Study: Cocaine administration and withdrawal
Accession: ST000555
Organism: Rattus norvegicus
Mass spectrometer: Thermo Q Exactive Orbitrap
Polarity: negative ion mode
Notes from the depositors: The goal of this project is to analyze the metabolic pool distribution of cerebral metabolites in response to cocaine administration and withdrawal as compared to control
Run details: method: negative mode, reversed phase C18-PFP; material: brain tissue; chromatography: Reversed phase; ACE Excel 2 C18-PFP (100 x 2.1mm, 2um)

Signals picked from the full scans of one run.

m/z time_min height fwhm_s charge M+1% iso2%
837.0 2.74 3.6e4 3 1 42 -
996.7 2.74 1.3e4 2 1 45 -
206.7 2.74 1.3e4 2 - - -
199.4 2.74 1.2e4 2 - - -
859.1 2.74 1.1e4 2 1 50 -
355.2 2.74 1.0e4 2 - - -
338.2 2.74 7.6e3 7 - - -
135.0 2.74 6.5e3 6 - - -
371.3 2.74 6.3e3 2 - - -
439.4 2.74 6.2e3 2 - - -
258.2 2.74 6.0e3 2 - - -
538.0 2.74 6.0e3 2 - - -
436.1 2.74 2.9e4 3 1 35 19
851.1 2.74 1.6e4 2 1 54 -
839.3 2.74 1.3e4 6 - - -
601.9 2.75 1.2e4 2 1 36 -
588.1 2.75 1.2e4 4 1 32 -
655.2 2.75 1.1e4 2 1 36 -
304.1 2.75 7.5e3 2 - - -
852.0 2.75 5.9e3 4 - - -
467.2 2.76 6.6e3 3 - - -
378.1 2.77 3.4e4 2 1 25 -
380.2 2.77 3.0e4 2 1 24 -
242.2 2.77 1.9e4 2 1 18 -
781.1 2.77 1.3e4 3 1 43 -
780.4 2.77 1.1e4 4 - - -
922.2 2.77 8.7e3 2 1 48 -
463.1 2.77 6.8e3 3 1 44 -
712.1 2.77 6.7e3 2 1 45 -
334.2 2.77 6.0e3 9 - - -
823.3 2.77 3.1e4 2 1 48 -
825.2 2.77 1.5e4 4 1 33 -
230.2 2.77 1.3e4 2 1 26 -
845.2 2.77 1.0e4 2 - - -
498.0 2.77 9.9e3 3 - - -
846.4 2.77 9.0e3 2 1 70 -
822.6 2.77 8.7e3 2 - - -
229.1 2.77 6.7e3 2 - - -
520.1 2.78 1.0e4 4 1 41 -
631.3 2.78 8.2e3 3 1 51 -
800.2 2.78 7.6e3 2 - - -
969.3 2.78 7.2e3 1 1 53 -
867.0 2.78 6.3e3 5 - - -
425.2 2.79 1.2e4 2 - - -
171.1 2.79 8.9e3 39 - - -
848.3 2.79 6.5e3 4 1 69 -
910.6 2.79 6.4e3 4 - - -
862.3 2.81 7.8e3 3 - - -
388.2 2.81 7.5e3 2 - - -
305.1 2.81 7.5e3 2 1 29 18
911.4 2.81 7.0e3 3 1 74 -
370.1 2.81 6.2e3 3 - - -
389.2 2.81 6.0e3 3 - - -
323.2 2.81 6.0e3 2 - - -
410.3 2.81 2.8e4 3 1 24 -
736.2 2.81 1.3e4 2 1 52 -
861.4 2.81 6.6e3 6 - - -
863.0 2.82 6.4e3 1 - - -
997.0 2.82 6.1e3 3 - - -
265.1 2.83 8.3e3 2 - - -
263.1 2.84 2.1e4 2 1 20 -
379.2 2.84 1.3e4 3 - - -
229.1 2.84 1.1e4 2 - - -
492.4 2.84 7.6e3 2 - - -
750.6 2.84 7.2e3 4 - - -
761.1 2.84 6.6e3 3 - - -
745.8 2.84 6.5e3 4 1 40 -
359.2 2.85 1.0e4 2 - - -
596.3 2.85 8.7e3 2 - - -
939.3 2.85 8.4e3 4 - - -
953.3 2.85 6.3e3 3 1 63 -
574.2 2.85 1.2e4 4 - - -
515.4 2.85 1.0e4 2 - - -
940.3 2.85 1.0e4 3 1 38 -
524.2 2.85 7.5e3 5 1 54 -
607.4 2.85 6.8e3 3 1 62 -
522.1 2.86 1.4e4 5 1 26 -
337.2 2.87 1.7e4 2 - - -
543.2 2.87 8.9e3 3 1 43 -
724.5 2.87 7.2e3 2 - - -
205.2 2.87 6.7e3 2 - - -
206.1 2.88 3.3e4 2 1 16 -
340.3 2.88 9.2e3 2 - - -
350.2 2.88 7.4e3 3 - - -
465.2 2.88 6.6e3 3 - - -
699.1 2.89 1.6e4 3 1 42 23
959.6 2.89 6.6e3 2 - - -
336.1 2.89 3.2e4 2 - - -
388.1 2.89 7.3e3 3 - - -
441.1 2.89 7.2e3 2 - - -
267.2 2.89 6.3e3 3 - - -
256.2 2.89 6.1e3 4 - - -
858.9 2.90 1.8e4 2 - - -
330.2 2.90 1.7e4 2 - - -
894.1 2.90 1.5e4 2 1 85 -
495.0 2.90 1.2e4 1 1 39 -
318.2 2.90 1.2e4 2 - - -
439.1 2.90 9.1e3 3 - - -
944.1 2.90 8.3e3 2 - - -
437.0 2.90 8.0e3 2 - - -
671.5 2.90 6.7e3 2 - - -
519.2 2.90 6.3e3 2 - - -
662.0 2.90 6.0e3 4 - - -
435.2 2.90 6.0e3 3 - - -
880.8 2.90 5.9e3 2 - - -
328.2 2.91 2.5e4 2 1 30 -
642.0 2.91 2.1e4 2 1 48 -
843.0 2.91 1.8e4 2 1 67 -
637.9 2.91 1.8e4 2 1 57 -
839.9 2.91 1.5e4 3 - - -
423.1 2.91 1.3e4 4 - - -
861.0 2.91 1.3e4 1 1 52 -
845.0 2.91 1.2e4 2 - - -
429.3 2.91 1.2e4 2 1 43 -
540.1 2.91 1.2e4 2 1 39 -
694.1 2.91 1.0e4 1 - - -
296.1 2.91 1.0e4 2 - - -
476.2 2.91 9.7e3 3 - - -
716.3 2.91 9.2e3 2 - - -
659.9 2.91 9.0e3 2 - - -
354.2 2.91 9.0e3 4 - - -
855.0 2.91 8.8e3 2 - - -
440.1 2.91 8.4e3 3 - - -
862.9 2.91 8.4e3 2 - - -
870.5 2.91 8.1e3 2 - - -
787.5 2.91 6.7e3 3 - - -
930.6 2.91 6.5e3 4 - - -
857.1 2.91 6.2e3 2 - - -
847.9 2.91 6.1e3 1 - - -
319.1 2.91 5.6e3 5 - - -
622.2 2.91 3.8e4 2 1 34 19
841.0 2.91 3.5e4 2 1 48 -
181.0 2.91 3.4e4 2 1 13 -
258.2 2.91 1.7e4 3 1 17 -
839.0 2.91 1.7e4 2 - - -
509.4 2.91 1.6e4 2 - - -
641.0 2.91 1.5e4 2 - - -
475.3 2.91 1.2e4 4 - - -
479.1 2.91 1.1e4 2 - - -
644.0 2.91 9.0e3 3 1 58 -
692.1 2.91 8.5e3 4 1 58 -
931.2 2.91 8.2e3 2 - - -
594.9 2.91 7.2e3 2 - - -
804.5 2.91 7.1e3 1 1 71 -
236.0 2.91 7.0e3 1 - - -
554.0 2.91 6.7e3 2 - - -
219.2 2.91 6.6e3 4 - - -
659.2 2.91 6.5e3 4 - - -
332.1 2.91 6.1e3 4 - - -
640.0 2.92 2.1e4 2 - - -
302.2 2.92 1.5e4 2 - - -
183.1 2.92 1.5e4 2 - - -
749.8 2.92 1.4e4 3 - - -
636.2 2.92 1.4e4 2 - - -
428.2 2.92 1.3e4 4 - - -
933.8 2.92 1.2e4 2 1 30 -
383.3 2.92 1.2e4 2 - - -
438.1 2.92 1.1e4 3 - - -
634.1 2.92 1.0e4 3 - - -
658.0 2.92 9.2e3 2 - - -
664.1 2.92 8.8e3 3 1 55 -
951.7 2.92 8.4e3 2 1 95 -
661.1 2.92 8.4e3 3 - - -
802.1 2.92 8.3e3 4 - - -
905.7 2.92 7.7e3 3 1 62 -
572.2 2.92 6.6e3 3 - - -
457.3 2.92 6.6e3 4 - - -
922.6 2.92 2.7e4 2 1 42 -
849.8 2.92 2.6e4 2 1 22 19
739.1 2.92 2.2e4 2 1 37 -
581.1 2.92 2.0e4 3 1 53 -
956.8 2.92 1.7e4 3 1 82 -
573.1 2.92 1.4e4 2 - - -
932.7 2.92 1.2e4 3 - - -
809.5 2.92 1.2e4 2 - - -
982.2 2.92 1.1e4 2 1 61 -
282.1 2.92 9.7e3 4 - - -
960.0 2.92 8.5e3 2 - - -
814.9 2.92 7.2e3 3 - - -
390.3 2.92 7.1e3 2 - - -
757.0 2.92 6.8e3 5 - - -
790.7 2.92 6.6e3 2 - - -
579.2 2.92 6.5e3 1 - - -
735.3 2.93 3.2e4 3 - - -
446.0 2.93 2.8e4 2 1 32 -
558.3 2.93 2.7e4 3 - - -
734.0 2.93 2.2e4 2 - - -
804.0 2.93 1.1e4 1 - - -
592.1 2.93 1.1e4 2 1 30 -
442.2 2.93 8.6e3 2 - - -
782.0 2.93 8.6e3 2 - - -
561.5 2.93 8.1e3 3 - - -
756.1 2.93 7.6e3 3 - - -
343.3 2.93 6.6e3 4 - - -
945.2 2.93 6.5e3 3 - - -
585.2 2.93 6.3e3 4 - - -
656.0 2.93 6.2e3 4 1 45 -
946.5 2.93 6.2e3 3 - - -
477.3 2.93 6.2e3 5 - - -
562.4 2.93 6.2e3 2 - - -
793.8 2.93 6.1e3 2 - - -
832.0 2.93 5.7e3 2 - - -
608.0 2.94 3.9e4 2 1 38 10
900.1 2.94 2.9e4 2 1 41 -
605.2 2.94 2.0e4 2 - - -
909.0 2.94 1.8e4 2 1 52 -
583.2 2.94 1.3e4 4 1 61 -
733.1 2.94 9.8e3 4 - - -
272.2 2.94 7.6e3 3 - - -
943.8 2.94 7.1e3 3 - - -
629.3 2.94 6.3e3 3 - - -
967.8 2.94 5.8e3 4 1 43 -
270.0 2.94 2.3e4 4 - - -
293.3 2.94 8.8e3 2 - - -
964.0 2.94 7.8e3 3 - - -
179.0 2.94 6.4e3 3 - - -
941.5 2.94 5.6e3 4 - - -
888.5 2.95 2.2e4 2 1 55 -
747.2 2.95 1.5e4 4 - - -
732.1 2.95 1.2e4 3 - - -
834.7 2.95 9.0e3 3 - - -
836.6 2.95 7.7e3 1 - - -
965.9 2.95 6.8e3 3 1 80 -
786.3 2.95 6.2e3 5 - - -
338.2 2.95 6.2e3 2 - - -
340.3 2.95 6.1e3 3 - - -
749.1 2.95 5.7e3 3 - - -
888.9 2.96 2.1e4 4 - - -
785.7 2.96 9.5e3 5 1 44 -
764.4 2.96 7.0e3 4 - - -
910.8 2.96 6.4e3 4 - - -
991.2 2.97 2.9e4 2 1 62 -
382.0 2.97 1.7e4 4 - - -
767.0 2.97 9.5e3 3 1 45 -
840.7 2.97 7.5e3 2 - - -
458.1 2.97 6.6e3 5 - - -
716.4 2.97 6.0e3 3 - - -
601.8 2.98 1.6e4 3 1 37 -
559.4 2.98 1.2e4 4 - - -
884.5 2.98 8.9e3 2 1 63 -
384.0 2.98 8.2e3 4 - - -
603.9 2.98 7.4e3 3 - - -
764.9 2.98 1.1e4 4 - - -
312.1 2.98 6.9e3 2 - - -
811.0 2.99 6.0e3 2 - - -
736.9 3.00 3.2e4 3 1 71 -
704.7 3.00 2.1e4 3 - - -
705.5 3.00 1.9e4 3 1 17 -
758.1 3.00 1.3e4 2 - - -
642.4 3.00 7.8e3 2 1 51 -
777.0 3.00 6.7e3 6 1 64 -
397.1 3.01 1.6e4 3 1 42 -
759.3 3.01 1.0e4 3 1 63 -
893.5 3.01 7.0e3 7 - - -
773.1 3.02 4.0e4 3 1 40 -
287.1 3.02 1.9e4 2 - - -
770.5 3.02 1.9e4 4 1 47 -
775.2 3.02 1.8e4 3 1 37 -
241.1 3.02 1.5e4 4 - - -
271.1 3.02 1.4e4 2 - - -
242.1 3.02 7.1e3 4 - - -
820.6 3.02 7.0e3 5 - - -
350.1 3.02 2.9e4 2 1 20 9
726.0 3.02 2.4e4 2 1 54 25
377.2 3.02 1.9e4 3 1 34 -
903.8 3.02 1.6e4 3 1 34 -
847.0 3.02 1.3e4 3 - - -
795.1 3.02 7.4e3 2 - - -
849.9 3.02 7.0e3 2 - - -
574.1 3.02 6.8e3 2 - - -
746.8 3.02 6.1e3 4 - - -
847.7 3.03 7.3e3 4 - - -
480.9 3.03 6.6e3 2 - - -
826.7 3.03 6.5e3 5 - - -
437.0 3.03 6.1e3 2 - - -
338.3 3.03 6.1e3 3 - - -
471.2 3.04 2.1e4 2 1 43 25
253.2 3.04 1.6e4 2 - - -
827.3 3.04 8.4e3 5 - - -
465.2 3.04 7.7e3 2 1 32 -
961.2 3.04 6.5e3 2 - - -
803.9 3.04 5.8e3 1 - - -
888.0 3.04 5.6e3 4 - - -
713.4 3.05 7.0e3 2 - - -
504.2 3.05 5.7e3 4 - - -
241.1 3.06 1.2e4 2 - - -
314.2 3.06 7.7e3 3 - - -
507.3 3.06 7.2e3 2 - - -
880.6 3.07 2.2e4 2 1 20 -
373.0 3.07 2.0e4 3 1 23 -
746.1 3.07 9.8e3 3 - - -
891.2 3.07 8.5e3 2 1 46 -
283.1 3.08 2.8e4 2 1 31 16
471.2 3.08 1.8e4 2 1 46 -
992.1 3.08 7.6e3 2 - - -
442.1 3.08 7.5e3 2 - - -
638.3 3.08 6.3e3 3 - - -
530.9 3.09 2.4e4 2 1 39 21
224.0 3.09 9.6e3 2 - - -
559.1 3.10 1.1e4 2 1 27 27
988.9 3.10 8.0e3 3 1 66 -
558.4 3.10 7.7e3 2 - - -
666.6 3.10 8.1e3 4 - - -
804.0 3.12 1.3e4 3 - - -
802.9 3.13 1.6e4 2 - - -
846.8 3.13 5.6e3 1 1 64 -
771.8 3.13 1.1e4 2 - - -
793.9 3.13 1.0e4 5 1 80 -
527.0 3.13 1.0e4 4 - - -
524.9 3.13 8.6e3 4 1 40 -
789.8 3.13 7.7e3 3 - - -
556.6 3.13 6.2e3 4 - - -
388.2 3.13 5.6e3 3 - - -
773.7 3.14 2.7e4 2 1 24 -
756.1 3.14 2.1e4 3 1 37 26
775.8 3.14 1.8e4 3 1 39 -
750.0 3.14 1.4e4 2 - - -
629.1 3.14 1.4e4 4 - - -
225.0 3.14 1.2e4 3 - - -
229.2 3.14 1.2e4 3 1 16 -
629.9 3.14 1.2e4 2 - - -
791.8 3.14 9.7e3 3 - - -
798.0 3.14 8.1e3 2 1 62 -
751.3 3.14 7.7e3 3 - - -
633.0 3.14 7.4e3 4 1 45 -
300.1 3.14 7.1e3 4 - - -
795.9 3.14 7.0e3 2 1 65 -
861.3 3.14 6.1e3 4 - - -
896.0 3.14 5.6e3 4 - - -
752.0 3.15 3.5e4 2 1 56 -
511.0 3.15 3.3e4 3 1 38 6
998.7 3.15 3.1e4 2 1 51 -
996.7 3.15 2.5e4 2 1 72 -
627.9 3.15 9.9e3 2 - - -
777.9 3.15 9.6e3 4 - - -
630.8 3.15 9.4e3 3 1 53 -
959.5 3.15 9.3e3 3 - - -
628.9 3.15 8.1e3 3 - - -
788.0 3.15 6.9e3 3 1 50 -
235.2 3.15 6.9e3 2 - - -
913.7 3.15 6.9e3 3 1 46 -
759.1 3.15 6.5e3 4 - - -
821.3 3.15 6.4e3 3 - - -
792.9 3.15 1.3e4 1 - - -
330.2 3.15 8.8e3 2 - - -
881.9 3.15 7.3e3 5 - - -
773.1 3.15 6.8e3 3 - - -
769.9 3.15 5.9e3 4 - - -
585.3 3.15 5.7e3 4 - - -
858.4 3.16 1.6e4 3 1 57 -
325.9 3.16 1.3e4 4 - - -
994.8 3.16 1.3e4 3 1 69 -
794.7 3.16 9.3e3 3 - - -
328.0 3.16 7.8e3 4 - - -
863.4 3.16 7.0e3 4 - - -
354.1 3.18 1.1e4 5 1 30 27
647.4 3.19 7.0e3 2 1 47 -
605.1 3.19 6.5e3 5 - - -
431.2 3.19 1.5e4 2 1 25 21
361.2 3.19 6.2e3 5 - - -
223.2 3.20 6.3e3 3 - - -
879.8 3.21 6.0e3 4 1 81 -
946.6 3.22 1.3e4 2 1 58 22
321.1 3.22 8.1e3 2 - - -
988.2 3.22 7.0e3 5 - - -
285.2 3.23 7.5e3 2 1 30 -
974.4 3.23 6.6e3 8 1 81 -
158.1 3.23 5.7e3 2 - - -
488.2 3.24 1.1e4 2 - - -
867.2 3.24 7.5e3 2 1 83 -
965.7 3.24 7.2e3 3 - - -
376.1 3.25 9.3e3 2 - - -
976.0 3.25 5.7e3 5 1 59 -
979.7 3.25 5.7e3 5 1 80 -
939.2 3.26 5.8e3 4 1 58 -
320.0 3.27 6.6e3 2 - - -
967.2 3.27 5.8e3 3 - - -
801.7 3.27 1.7e4 1 - - -
695.0 3.27 9.5e3 3 1 31 -
675.1 3.28 2.5e4 1 - - -
359.1 3.28 1.2e4 2 - - -
802.2 3.29 1.1e4 4 - - -
812.0 3.29 1.0e4 3 1 49 -
970.6 3.29 6.8e3 2 - - -
822.9 3.29 6.5e3 2 - - -
969.5 3.29 6.2e3 5 - - -
390.3 3.30 6.4e3 2 - - -
950.7 3.31 7.0e3 4 - - -
341.2 3.31 6.3e3 4 - - -
197.0 3.31 1.0e4 3 - - -
322.2 3.31 8.0e3 2 1 34 -
944.5 3.31 7.2e3 6 - - -
989.3 3.32 7.1e3 4 - - -
243.2 3.34 1.1e4 2 - - -
240.1 3.34 8.6e3 2 - - -
476.2 3.34 8.1e3 2 - - -
862.6 3.34 6.5e3 3 - - -
986.8 3.34 6.2e3 5 - - -
719.5 3.34 5.9e3 4 - - -
995.2 3.36 7.2e3 3 - - -
